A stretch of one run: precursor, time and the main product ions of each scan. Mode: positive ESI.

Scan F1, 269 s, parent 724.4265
#m/z	norm. int.
130.0520	4
144.1044	39
147.0789	12
169.1365	12
197.1321	4
227.1069	5
244.0902	3
244.1035	5
244.1338	100
257.1909	28
285.1869	23
382.2420	8
440.2598	19
481.3118	6

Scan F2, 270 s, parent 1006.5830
#m/z	norm. int.
116.0707	7
127.0867	2
171.0766	3
183.1494	30
211.1444	35
229.1551	17
324.2282	27
326.2077	8
330.2032	4
439.2918	100
631.3434	3

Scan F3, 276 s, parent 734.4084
#m/z	norm. int.
86.0983	14
171.1171	7
183.1537	6
199.1126	9
268.1727	13
278.1576	16
296.1686	18
316.1951	20
391.2450	10
395.2404	14
413.1820	7
413.2512	100
419.2405	8
617.3464	7

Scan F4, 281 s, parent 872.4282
#m/z	norm. int.
230.1147	2
532.2552	8
615.3298	8
674.3312	4
675.3138	17
700.3456	32
745.3659	3
757.4043	2
758.3862	7
772.3302	22
783.4188	17
789.3567	40
855.4045	20
872.4302	100

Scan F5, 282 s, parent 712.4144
#m/z	norm. int.
141.1044	41
153.1047	17
180.0797	29
181.1001	17
183.1271	39
217.1373	24
223.1230	29
229.1589	85
292.1826	22
320.1779	34
439.2537	100
456.2789	14
467.2480	14
599.3414	47

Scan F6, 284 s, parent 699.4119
#m/z	norm. int.
84.0455	53
101.0724	57
169.1364	27
197.1318	37
226.1230	100
227.1260	41
244.1348	55
325.1929	29
339.2094	34
340.2121	31
439.2833	34
469.2574	24
568.3287	30
600.3549	25

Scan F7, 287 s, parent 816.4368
#m/z	norm. int.
230.1139	100
243.1344	24
257.1499	15
285.1452	48
311.1607	10
321.1450	12
329.1818	11
339.1554	11
356.2182	12
398.2296	34
434.2290	11
452.2393	14
497.2963	16
587.3275	11

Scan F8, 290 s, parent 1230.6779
#m/z	norm. int.
199.1077	14
217.1337	25
227.1027	32
229.1184	9
229.1550	5
245.1286	14
344.1815	100
376.2237	6
387.2400	4
415.2345	5
473.2751	46
491.2491	6
588.3019	61
758.4058	53

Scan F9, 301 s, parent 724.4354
#m/z	norm. int.
87.0455	28
89.0611	52
103.0407	100
131.0726	7
133.0882	34
147.0677	9
169.1366	5
177.1156	7
183.1530	6
215.1436	7
244.1339	6
298.1827	11
397.2539	13
510.3385	12

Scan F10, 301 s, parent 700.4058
#m/z	norm. int.
86.0983	12
115.0891	11
120.0835	7
183.1538	24
198.1286	12
211.1494	20
226.0964	7
226.1245	66
244.1354	7
276.1421	13
277.1261	11
294.1526	9
374.1817	12
391.2088	100

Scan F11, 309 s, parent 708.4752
#m/z	norm. int.
87.0453	20
89.0610	100
101.0612	3
103.0769	3
129.0931	3
131.0724	6
133.0881	64
147.1038	4
175.0997	4
177.1153	16
191.1308	2
221.1422	4
229.1590	3
663.4304	3

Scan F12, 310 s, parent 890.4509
#m/z	norm. int.
185.1283	8
199.1077	16
213.1233	9
217.1336	17
227.1027	33
229.1183	10
239.1391	9
245.1285	8
249.1236	9
344.1815	100
457.2444	5
493.2438	5
588.3022	47
801.4131	5

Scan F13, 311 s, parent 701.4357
#m/z	norm. int.
95.0618	7
122.0732	17
183.1524	22
211.1479	7
229.1307	5
229.1590	100
235.1598	25
263.1211	4
263.1552	79
360.2101	10
439.3005	21
445.3012	12
473.2964	35
701.4420	23

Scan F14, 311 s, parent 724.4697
#m/z	norm. int.
87.0454	26
89.0610	100
101.0613	2
103.0770	3
117.0928	3
129.0930	2
131.0725	5
133.0881	56
147.1040	5
175.0997	4
177.1154	10
221.1426	3
724.4692	3

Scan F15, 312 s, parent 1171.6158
#m/z	norm. int.
155.0812	21
183.1489	31
217.1336	19
235.1443	10
245.1287	11
252.1344	15
301.1512	40
337.2238	63
365.2188	46
609.3410	14
665.3627	100
871.4725	25
909.4834	45
1171.6136	92

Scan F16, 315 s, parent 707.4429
#m/z	norm. int.
87.0453	23
89.0610	100
101.0612	3
110.0730	3
116.0723	8
127.0886	2
131.0724	5
133.0881	55
147.1039	3
175.0995	2
177.1152	9
183.1524	4
186.1270	10
284.1297	4

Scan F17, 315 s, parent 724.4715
#m/z	norm. int.
87.0453	22
89.0610	100
101.0612	3
103.0769	2
117.0927	2
129.0930	2
131.0724	5
133.0881	67
147.1040	4
175.0996	3
177.1153	13
221.1424	4
283.1762	3
724.4818	2

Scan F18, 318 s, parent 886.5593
#m/z	norm. int.
113.0605	4
117.0918	5
131.0712	10
133.0869	100
175.0979	9
177.1138	23
183.1508	3
219.1249	3
221.1407	5
283.1780	3
309.1947	4
353.2214	3
869.5404	6
886.5616	11

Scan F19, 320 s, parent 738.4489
#m/z	norm. int.
87.0454	20
89.0610	41
103.0405	100
103.0769	3
117.0565	4
131.0724	5
133.0881	27
147.0676	9
177.1153	6
183.1526	3
207.1265	3
212.1070	4
229.1590	6
235.1221	4

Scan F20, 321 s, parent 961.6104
#m/z	norm. int.
183.1510	38
211.1462	40
244.1318	100
310.2160	73
337.2271	18
409.2861	30
423.3020	32
440.2558	34
454.2715	64
455.2742	47
522.3708	32
699.3977	27
718.4941	43
961.6041	55

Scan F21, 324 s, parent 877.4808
#m/z	norm. int.
347.2094	3
382.1790	2
446.2797	13
474.2745	2
481.2477	5
490.3050	3
580.3188	2
589.3387	7
686.3925	40
730.4200	9
776.4396	3
833.4628	56
859.4777	2
877.4886	100

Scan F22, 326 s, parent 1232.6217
#m/z	norm. int.
155.0815	16
183.1495	24
217.1340	8
230.1140	25
252.1349	10
331.1656	9
337.2241	51
341.1505	8
365.2189	47
577.2983	7
594.3249	100
609.3400	12
838.4447	24
1100.5718	13

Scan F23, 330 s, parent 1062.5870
#m/z	norm. int.
183.1495	11
215.1393	25
308.1980	26
391.2353	23
409.2459	29
519.2927	20
537.3029	35
594.3533	13
610.3563	14
620.3405	24
638.3507	85
834.4705	17
848.4490	22
852.4808	100

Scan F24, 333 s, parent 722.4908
#m/z	norm. int.
87.0454	19
89.0610	100
101.0612	4
103.0769	4
129.0932	2
131.0724	4
133.0881	61
147.1040	5
175.0999	3
177.1154	13
191.1313	3
221.1426	3

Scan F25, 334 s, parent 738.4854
#m/z	norm. int.
87.0454	24
89.0610	100
101.0613	6
103.0770	5
117.0929	2
129.0931	3
131.0725	5
133.0881	58
147.1040	8
175.0997	4
177.1154	12
191.1313	3
221.1425	3

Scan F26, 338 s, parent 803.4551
#m/z	norm. int.
120.0804	8
186.1122	6
217.1335	9
218.1367	5
245.1284	9
246.1315	5
249.1596	8
277.1549	6
279.1705	6
360.1920	5
376.2237	10
377.2268	11
473.2755	62
474.2787	100

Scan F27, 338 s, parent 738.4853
#m/z	norm. int.
87.0454	22
89.0610	100
101.0613	4
103.0770	3
129.0932	2
131.0724	5
133.0881	65
147.1040	5
175.0997	4
177.1154	13
191.1312	2
221.1427	3

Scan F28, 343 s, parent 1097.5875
#m/z	norm. int.
120.0804	16
144.1015	10
189.0867	10
217.1334	13
245.1282	13
342.1809	25
427.2713	15
455.2653	29
472.2918	14
486.2699	8
555.3290	8
583.3239	77
827.4284	100
1097.5781	8

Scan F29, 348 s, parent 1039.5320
#m/z	norm. int.
127.0862	6
155.0811	20
256.1293	13
284.1246	100
300.1552	5
369.2139	26
397.2096	51
468.2826	7
480.2121	6
496.2777	24
593.2955	10
625.3212	29
712.3532	12
843.4482	52

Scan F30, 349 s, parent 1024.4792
#m/z	norm. int.
155.0815	22
183.1494	30
217.1339	10
230.1140	33
245.1290	8
252.1349	15
256.0973	15
337.2242	63
365.2191	51
577.2991	10
594.3254	80
609.3406	21
838.4456	100
911.4637	9

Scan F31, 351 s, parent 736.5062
#m/z	norm. int.
87.0453	18
89.0610	100
101.0612	9
103.0769	11
129.0930	3
131.0723	5
133.0880	58
147.0790	5
147.1040	15
177.1153	10
191.1311	5
235.1583	3
244.1336	18
337.2290	3

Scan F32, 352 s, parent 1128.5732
#m/z	norm. int.
155.0809	23
183.1488	35
217.1332	12
230.1134	36
240.1705	6
252.1346	14
337.2232	68
365.2180	62
388.1869	8
577.2992	6
594.3240	100
609.3390	24
838.4439	20
1128.5725	7

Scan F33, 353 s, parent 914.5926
#m/z	norm. int.
101.0604	7
103.0761	5
117.0919	5
129.0921	5
131.0713	9
133.0870	100
147.1028	10
175.0982	8
177.1139	23
191.1296	4
221.1408	6
283.1785	3
897.5727	3
914.5993	12

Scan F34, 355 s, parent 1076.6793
#m/z	norm. int.
113.0612	4
117.0925	6
129.0928	4
131.0720	10
133.0877	100
147.1036	3
175.0990	9
177.1146	26
221.1419	7
265.1694	3
283.1806	3
309.1968	3
1059.6772	3
1076.6869	15

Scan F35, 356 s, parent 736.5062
#m/z	norm. int.
87.0454	20
89.0610	100
90.0644	3
101.0613	7
103.0770	7
129.0931	3
131.0725	4
133.0881	63
147.1040	10
175.0998	3
177.1153	11
191.1312	5
229.1592	7
235.1587	3

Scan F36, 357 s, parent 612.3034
#m/z	norm. int.
120.0809	3
130.0664	2
171.1496	3
183.1497	6
211.1452	3
227.1188	24
255.1139	100
283.1093	64
330.2041	3
342.1829	2
344.1833	2
380.1631	23

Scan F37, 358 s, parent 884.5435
#m/z	norm. int.
103.0397	100
103.0760	3
117.0555	4
131.0712	6
133.0869	29
147.0664	10
163.0977	3
177.1136	6
191.0932	3
207.1248	3
230.1161	3
235.1200	5
473.2809	4
884.5487	5

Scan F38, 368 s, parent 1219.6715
#m/z	norm. int.
631.3545	2
675.3807	4
719.4069	4
776.4314	3
871.4637	2
889.5151	3
915.4921	3
959.5203	2
1018.5342	4
1062.5594	8
1106.5846	10
1131.6206	2
1175.6421	11
1219.6689	100

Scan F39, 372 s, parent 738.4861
#m/z	norm. int.
87.0453	27
89.0610	100
101.0612	7
103.0770	4
129.0930	3
131.0725	5
133.0881	64
147.1040	5
175.0996	3
177.1153	12
191.1312	3
221.1427	3

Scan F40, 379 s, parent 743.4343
#m/z	norm. int.
98.0615	4
120.0826	9
126.0569	3
144.1043	13
217.1376	14
243.1750	5
245.1331	10
279.1760	8
342.1878	4
360.1987	7
376.2310	16
473.2030	4
473.2851	100
743.4414	8

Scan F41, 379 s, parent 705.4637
#m/z	norm. int.
87.0392	3
87.0459	19
89.0547	16
89.0616	100
101.0619	13
103.0776	11
129.0939	3
131.0733	3
133.0764	6
133.0890	49
147.1051	14
177.1166	6
191.1326	5

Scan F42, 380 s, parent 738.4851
#m/z	norm. int.
87.0391	4
87.0459	22
89.0546	16
89.0616	100
101.0619	6
103.0775	4
117.0572	4
131.0732	5
133.0762	8
133.0889	59
147.1050	5
175.1007	3
177.1164	12
221.1441	3

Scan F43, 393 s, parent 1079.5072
#m/z	norm. int.
251.1366	6
305.0898	4
323.0999	4
420.1535	10
438.1638	17
505.2417	3
533.2361	23
551.2469	100

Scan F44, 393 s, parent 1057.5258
#m/z	norm. int.
130.0656	3
227.1181	32
229.1549	17
245.1135	4
255.1129	100
283.1082	42
380.1609	18
493.2423	2
511.2527	3

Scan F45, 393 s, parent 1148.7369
#m/z	norm. int.
117.0918	3
127.0763	3
129.0919	5
131.0711	10
133.0868	100
134.0903	13
147.1028	5
175.0981	9
177.1136	22
178.1171	6
191.1292	3
221.1405	6
265.1673	3
283.1771	3

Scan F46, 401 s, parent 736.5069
#m/z	norm. int.
87.0455	20
89.0611	100
101.0614	19
103.0771	23
131.0725	4
133.0883	50
145.0887	3
147.1042	22
161.1202	3
177.1156	7
191.1315	8
205.1476	5
235.1589	3
249.1752	3

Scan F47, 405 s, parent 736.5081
#m/z	norm. int.
87.0454	19
89.0610	100
101.0613	19
103.0770	21
129.0931	3
131.0725	3
133.0881	45
147.1040	26
161.1201	3
177.1153	7
191.1313	9
205.1473	4
235.1583	3
249.1745	3

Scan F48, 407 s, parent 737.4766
#m/z	norm. int.
87.0454	22
89.0610	100
90.0644	7
101.0613	10
103.0770	11
117.0929	3
129.0930	3
131.0724	4
133.0881	53
134.0915	5
147.1040	12
177.1153	10
191.1313	4
221.1425	3

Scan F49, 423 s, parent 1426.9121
#m/z	norm. int.
127.0764	4
129.0919	5
131.0712	11
133.0869	100
147.1028	5
175.0980	10
177.1137	29
191.1287	3
221.1407	10
239.1516	3
279.1843	3
283.1795	4
309.1961	4
1426.9178	23

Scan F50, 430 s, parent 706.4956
#m/z	norm. int.
87.0459	22
89.0547	16
89.0616	100
101.0619	25
103.0690	5
103.0776	36
117.0936	4
133.0765	5
133.0890	40
147.1050	28
161.1211	7
177.1163	5
191.1325	8
205.1486	7

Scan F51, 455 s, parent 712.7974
#m/z	norm. int.
87.0455	35
89.0612	100
90.0647	4
101.0614	6
102.0693	12
113.0617	4
117.0931	5
124.0828	8
129.0933	5
131.0726	5
133.0883	56
146.0963	5
177.1156	20
221.1427	5

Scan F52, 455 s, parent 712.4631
#m/z	norm. int.
87.0392	6
87.0459	36
89.0547	16
89.0616	100
101.0620	6
102.0698	12
117.0936	6
124.0835	8
129.0940	5
131.0733	5
133.0764	8
133.0890	60
177.1165	22
221.1442	5

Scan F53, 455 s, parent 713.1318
#m/z	norm. int.
87.0454	34
89.0610	100
90.0644	6
101.0613	5
102.0691	10
117.0931	6
124.0827	6
129.0931	5
131.0724	6
133.0881	61
134.0915	5
146.0961	4
177.1154	19
221.1430	4

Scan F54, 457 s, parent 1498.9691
#m/z	norm. int.
127.0763	5
129.0921	7
131.0711	7
133.0870	100
147.1028	8
175.0980	5
177.1139	25
191.1298	5
195.1241	3
221.1406	7
235.1563	5
239.1518	4
283.1759	3
1498.9812	27

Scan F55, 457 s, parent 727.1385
#m/z	norm. int.
85.0661	4
87.0453	34
89.0610	100
101.0612	5
102.0690	11
113.0614	3
117.0927	5
124.0826	7
129.0930	4
131.0724	5
133.0881	59
168.1097	3
177.1153	18
221.1424	5

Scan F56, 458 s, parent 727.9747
#m/z	norm. int.
87.0392	4
87.0459	27
89.0546	17
89.0616	100
101.0619	8
102.0697	6
117.0936	4
124.0835	3
129.0939	5
131.0732	5
133.0762	7
133.0889	59
147.1050	4
177.1164	15

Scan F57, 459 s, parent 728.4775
#m/z	norm. int.
85.0660	3
87.0453	27
89.0610	100
90.0643	5
101.0612	8
102.0691	4
103.0769	4
117.0928	3
129.0931	4
131.0723	4
133.0881	58
134.0913	3
147.1040	4
177.1153	13

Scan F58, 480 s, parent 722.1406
#m/z	norm. int.
85.0661	4
87.0454	34
89.0611	100
90.0645	5
101.0614	9
102.0692	9
117.0930	5
124.0828	5
129.0932	7
131.0726	4
133.0882	64
134.0915	5
147.1041	5
177.1155	19

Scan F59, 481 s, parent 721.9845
#m/z	norm. int.
87.0453	35
89.0610	100
101.0612	10
102.0691	11
103.0770	4
117.0929	5
124.0826	7
129.0931	6
131.0725	5
133.0881	64
134.0915	4
147.1039	4
177.1153	19
221.1424	5

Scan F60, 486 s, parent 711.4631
#m/z	norm. int.
87.0391	6
87.0459	38
89.0546	15
89.0615	100
101.0619	8
102.0697	14
103.0413	5
117.0936	6
124.0834	10
129.0939	6
133.0889	59
134.0923	6
146.0971	5
177.1164	20

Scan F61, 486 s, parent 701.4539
#m/z	norm. int.
85.0660	4
87.0453	37
89.0610	100
101.0612	9
102.0691	11
103.0769	4
117.0930	5
124.0826	7
129.0930	6
131.0723	5
133.0881	59
146.0962	4
177.1153	21
221.1425	6

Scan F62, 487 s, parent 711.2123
#m/z	norm. int.
87.0454	38
89.0611	100
90.0645	4
101.0614	8
102.0691	15
117.0928	6
124.0827	9
129.0932	5
131.0724	5
133.0882	58
146.0961	5
175.0999	3
177.1154	20
221.1428	4

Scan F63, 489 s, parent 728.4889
#m/z	norm. int.
85.0661	5
87.0454	32
89.0611	100
101.0614	12
102.0692	5
103.0406	9
103.0770	8
117.0931	4
129.0932	7
131.0725	4
133.0882	57
147.1041	10
177.1155	14
191.1314	6

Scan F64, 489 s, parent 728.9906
#m/z	norm. int.
85.0666	5
87.0391	5
87.0459	31
89.0546	16
89.0615	100
101.0618	11
103.0412	7
103.0775	7
129.0939	7
133.0762	7
133.0889	53
147.1050	8
177.1164	15
191.1326	5

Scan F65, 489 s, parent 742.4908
#m/z	norm. int.
85.0666	5
87.0392	6
87.0459	35
89.0547	17
89.0616	100
101.0619	13
102.0698	5
103.0775	5
117.0937	5
129.0940	7
133.0763	7
133.0890	53
147.1051	6
177.1164	13

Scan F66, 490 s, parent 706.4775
#m/z	norm. int.
85.0661	5
87.0454	30
87.0636	4
89.0611	100
101.0613	13
102.0691	5
103.0770	8
109.0770	4
129.0931	6
131.0724	4
133.0882	55
147.1041	10
177.1154	14
191.1313	6

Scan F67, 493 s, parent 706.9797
#m/z	norm. int.
85.0660	6
87.0454	32
89.0611	100
90.0645	5
101.0613	11
102.0691	7
103.0771	5
117.0929	5
131.0725	4
133.0881	55
134.0915	5
147.1041	7
177.1154	14
191.1313	5

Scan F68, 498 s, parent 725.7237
#m/z	norm. int.
85.0660	4
87.0453	41
89.0610	100
90.0644	5
101.0613	9
102.0691	14
117.0928	7
124.0826	8
129.0930	6
131.0724	5
133.0881	60
146.0962	6
177.1153	19
221.1423	5

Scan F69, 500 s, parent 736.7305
#m/z	norm. int.
87.0454	37
89.0611	100
90.0644	6
101.0612	9
102.0691	12
103.0406	5
117.0928	5
124.0826	8
129.0931	5
131.0725	6
133.0881	60
134.0915	5
177.1154	18
221.1429	4

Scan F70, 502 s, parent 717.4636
#m/z	norm. int.
85.0661	4
87.0454	38
89.0611	100
90.0644	6
101.0613	10
102.0691	9
103.0406	7
117.0929	6
124.0827	6
129.0931	6
131.0724	4
133.0882	54
134.0916	4
177.1154	16

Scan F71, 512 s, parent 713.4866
#m/z	norm. int.
85.0660	4
87.0453	35
87.0635	5
89.0609	100
101.0612	11
102.0690	7
103.0768	4
117.0926	4
124.0824	4
129.0930	7
133.0880	55
134.0914	4
147.1039	5
177.1152	14

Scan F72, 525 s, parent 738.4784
#m/z	norm. int.
85.0661	4
87.0453	36
87.0635	5
89.0610	100
90.0644	4
101.0612	12
102.0691	7
117.0929	5
129.0930	5
131.0723	4
133.0881	52
134.0916	4
147.1041	5
177.1154	11

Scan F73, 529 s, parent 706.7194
#m/z	norm. int.
85.0660	5
87.0453	38
89.0610	100
90.0644	6
101.0613	14
102.0691	8
103.0769	6
124.0826	6
129.0930	7
131.0725	5
133.0881	56
147.1041	6
177.1153	18
221.1426	5

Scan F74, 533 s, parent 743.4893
#m/z	norm. int.
85.0660	5
87.0453	39
89.0609	100
90.0643	5
101.0612	13
102.0690	7
109.0769	4
117.0926	5
124.0824	4
129.0930	6
133.0880	53
134.0913	5
147.1039	5
177.1152	14

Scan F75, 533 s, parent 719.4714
#m/z	norm. int.
85.0660	6
87.0453	38
87.0635	5
89.0610	100
101.0612	16
102.0691	6
103.0768	5
117.0927	4
129.0930	7
131.0722	4
133.0880	56
147.1040	6
177.1152	12
191.1312	4

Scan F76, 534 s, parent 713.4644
#m/z	norm. int.
85.0661	6
87.0454	37
87.0636	6
89.0611	100
90.0644	4
101.0613	15
102.0692	7
103.0770	4
109.0771	3
117.0930	4
129.0932	6
133.0882	54
147.1041	6
177.1154	10

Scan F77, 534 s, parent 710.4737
#m/z	norm. int.
85.0660	5
87.0453	37
89.0610	100
101.0612	15
102.0690	6
103.0770	6
117.0929	6
129.0931	9
131.0725	5
133.0881	60
147.1040	7
173.1204	4
177.1153	19
191.1312	6

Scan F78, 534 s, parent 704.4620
#m/z	norm. int.
85.0666	5
87.0392	6
87.0459	38
87.0641	6
89.0547	16
89.0616	100
101.0619	15
102.0698	7
103.0776	5
129.0940	7
133.0763	7
133.0890	53
147.1050	6
177.1165	15

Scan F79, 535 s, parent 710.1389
#m/z	norm. int.
85.0660	5
87.0453	37
87.0635	6
89.0610	100
101.0612	16
102.0691	10
103.0768	5
117.0927	4
124.0825	4
129.0930	9
133.0880	58
147.1040	8
177.1152	18
191.1310	6

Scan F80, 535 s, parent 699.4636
#m/z	norm. int.
85.0660	5
87.0453	41
87.0636	5
89.0610	100
90.0643	6
101.0612	15
102.0690	7
103.0769	5
129.0930	7
131.0724	4
133.0881	57
134.0915	4
147.1040	6
177.1152	17

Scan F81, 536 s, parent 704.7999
#m/z	norm. int.
85.0660	6
87.0453	35
87.0635	5
89.0610	100
90.0644	4
101.0612	17
102.0690	8
103.0770	5
117.0928	4
129.0930	7
131.0723	4
133.0881	54
147.1040	8
177.1152	12

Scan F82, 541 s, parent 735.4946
#m/z	norm. int.
85.0660	5
87.0453	35
89.0610	100
101.0612	16
102.0691	6
103.0769	6
117.0928	4
129.0930	10
131.0724	4
133.0881	61
147.1040	8
173.1203	4
177.1153	18
191.1312	7

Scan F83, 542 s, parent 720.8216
#m/z	norm. int.
85.0661	7
87.0454	36
87.0636	6
89.0611	100
101.0613	16
102.0691	6
103.0770	7
117.0929	5
129.0931	10
133.0882	57
147.1040	9
173.1204	5
177.1154	16
191.1313	7

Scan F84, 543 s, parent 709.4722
#m/z	norm. int.
85.0661	7
87.0454	36
87.0636	5
89.0611	100
90.0644	5
101.0613	17
102.0691	7
103.0771	6
109.0771	4
129.0931	8
133.0882	54
147.1042	7
177.1155	15
191.1310	5

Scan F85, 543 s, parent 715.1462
#m/z	norm. int.
85.0660	7
87.0453	38
87.0635	6
89.0610	100
90.0644	5
101.0612	17
102.0691	5
103.0768	7
117.0930	5
129.0931	9
133.0881	57
147.1039	11
177.1153	15
191.1313	6

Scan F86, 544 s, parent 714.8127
#m/z	norm. int.
85.0661	7
87.0454	37
87.0636	6
89.0611	100
101.0613	16
102.0692	6
103.0770	6
109.0771	5
117.0930	4
129.0932	9
133.0882	57
147.1042	9
177.1154	15
191.1312	6

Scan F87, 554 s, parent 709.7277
#m/z	norm. int.
85.0661	7
87.0454	36
87.0636	6
89.0611	100
101.0613	17
102.0691	7
103.0770	7
109.0771	5
129.0931	10
131.0725	4
133.0882	57
147.1042	8
177.1154	18
191.1313	6

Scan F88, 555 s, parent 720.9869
#m/z	norm. int.
85.0661	6
87.0453	37
87.0636	5
89.0610	100
101.0612	14
102.0691	6
103.0769	7
117.0929	5
129.0930	9
133.0881	60
134.0914	5
147.1039	8
177.1152	17
191.1312	5

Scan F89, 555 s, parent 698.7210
#m/z	norm. int.
85.0660	6
87.0453	37
89.0610	100
101.0612	19
102.0691	5
103.0769	7
117.0927	5
127.0775	4
129.0930	9
131.0723	6
133.0880	59
147.1040	9
177.1152	18
191.1310	7

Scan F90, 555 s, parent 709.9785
#m/z	norm. int.
85.0660	8
87.0453	37
87.0635	6
89.0610	100
101.0612	18
102.0690	6
103.0769	7
109.0769	5
117.0927	4
129.0930	9
133.0881	58
147.1039	10
177.1153	19
191.1312	7

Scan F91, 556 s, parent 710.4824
#m/z	norm. int.
85.0660	6
87.0453	37
87.0636	6
89.0610	100
101.0612	19
102.0692	5
103.0769	8
117.0928	5
129.0930	10
133.0881	59
147.1039	11
177.1153	16
191.1311	6
235.1586	5

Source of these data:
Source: Escherichia coli
Acquired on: Orbitrap ID-X
Extract: XAD resin
Medium: M20
Method: Orbitrap ID-X LC-MS/MS
Data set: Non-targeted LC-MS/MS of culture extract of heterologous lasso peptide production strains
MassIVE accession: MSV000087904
